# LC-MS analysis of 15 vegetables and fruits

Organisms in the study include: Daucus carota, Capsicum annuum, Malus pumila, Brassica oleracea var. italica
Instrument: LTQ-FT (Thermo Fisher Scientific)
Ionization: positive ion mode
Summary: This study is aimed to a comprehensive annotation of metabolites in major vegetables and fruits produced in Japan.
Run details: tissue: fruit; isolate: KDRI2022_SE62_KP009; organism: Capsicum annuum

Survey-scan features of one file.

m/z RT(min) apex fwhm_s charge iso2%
730.254 45.20 2.4e4 34 - -
411.113 45.20 1.5e4 49 - -
432.261 45.20 1.2e4 12 - -
984.484 45.24 1.5e5 11 - -
677.023 45.24 4.9e4 29 - -
1077.329 45.24 2.6e4 11 - -
704.294 45.29 1.6e5 16 1 35
625.176 45.29 1.4e5 15 1 -
925.392 45.29 7.0e4 31 - -
942.418 45.29 4.2e4 37 - -
934.469 45.29 3.5e4 27 - -
866.348 45.29 2.8e4 40 - -
459.221 45.29 2.3e4 12 - -
613.354 45.29 2.2e4 33 - -
777.426 45.34 8.9e4 25 1 -
745.328 45.34 5.5e4 16 - -
957.492 45.34 4.8e4 27 - -
974.517 45.34 3.1e4 18 - -
760.419 45.34 2.5e4 14 - -
939.482 45.34 2.3e4 36 - -
962.448 45.34 2.2e4 14 - -
486.184 45.34 1.3e4 18 - -
955.369 45.34 1.2e4 28 - -
449.178 45.40 6.4e4 15 - -
722.285 45.40 5.5e4 15 - -
465.152 45.40 5.4e4 19 - -
468.207 45.40 4.7e4 31 - -
937.468 45.40 3.7e4 14 - -
444.223 45.47 1.6e5 19 - -
732.327 45.47 1.5e5 17 - -
967.440 45.47 1.2e5 47 - -
472.255 45.47 1.2e5 19 1 -
712.300 45.47 9.3e4 17 - -
264.126 45.47 8.9e4 17 - -
463.269 45.47 8.5e4 43 1 -
985.450 45.47 8.4e4 26 1 -
401.160 45.47 6.8e4 19 1 -
419.170 45.47 5.8e4 19 - -
607.312 45.47 5.7e4 30 - -
487.166 45.47 5.2e4 19 - -
427.197 45.47 4.8e4 17 - -
625.323 45.47 4.6e4 41 1 -
247.133 45.47 4.6e4 17 - -
805.388 45.47 4.2e4 37 - -
787.372 45.47 4.2e4 26 1 -
614.290 45.47 3.6e4 44 - -
481.278 45.47 2.9e4 17 - -
757.405 45.47 2.6e4 28 - -
415.232 45.55 6.9e4 21 - -
769.367 45.55 5.8e4 34 - -
962.239 45.55 2.3e4 52 - -
839.149 45.55 1.5e4 29 - -
631.364 45.55 1.1e4 36 - -
389.090 45.62 2.4e4 17 - -
579.223 45.69 1.3e5 17 - -
432.129 45.69 7.4e4 17 - -
665.137 45.69 6.1e4 17 1 -
769.362 45.69 3.3e4 33 - -
699.264 45.69 2.7e4 17 - -
538.230 45.69 2.0e4 20 - -
668.045 45.69 2.0e4 17 - -
968.443 45.76 6.6e4 30 1 -
329.153 45.76 6.4e4 17 - -
931.414 45.76 4.3e4 34 - -
445.259 45.76 2.7e4 20 - -
551.102 45.84 5.3e4 15 - -
546.230 45.84 2.6e4 19 - -
793.421 45.91 1.1e5 23 - -
892.398 45.91 1.0e5 11 - -
225.148 45.91 3.1e4 19 - -
724.390 45.96 1.3e5 22 1 -
520.215 45.96 6.5e4 19 - -
674.281 45.96 1.6e4 43 2 -
472.175 46.01 5.9e4 17 - -
1012.413 46.01 2.9e4 38 - -
1034.481 46.01 2.7e4 17 - -
371.206 46.08 1.2e5 17 - -
757.400 46.15 1.4e5 21 1 -
741.405 46.15 9.3e4 20 1 -
611.342 46.15 8.0e4 17 - -
941.337 46.15 7.3e4 10 - -
779.279 46.15 6.9e4 14 - -
511.255 46.15 6.7e4 36 - -
633.223 46.15 6.2e4 14 - -
617.228 46.15 5.4e4 21 - -
687.357 46.15 4.8e4 14 - -
450.212 46.15 4.5e4 17 - -
629.352 46.15 4.3e4 17 - -
677.337 46.15 3.9e4 17 - -
227.164 46.15 2.7e4 20 - -
608.376 46.20 8.7e4 12 - -
649.267 46.20 6.8e4 17 1 -
739.390 46.20 5.8e4 17 - -
695.295 46.20 2.8e4 24 - -
806.384 46.20 2.5e4 52 - -
839.344 46.20 2.3e4 17 - -
789.391 46.20 1.6e4 21 - -
299.200 46.25 1.6e5 16 1 -
801.294 46.25 1.2e5 41 1 -
808.394 46.25 8.4e4 16 - -
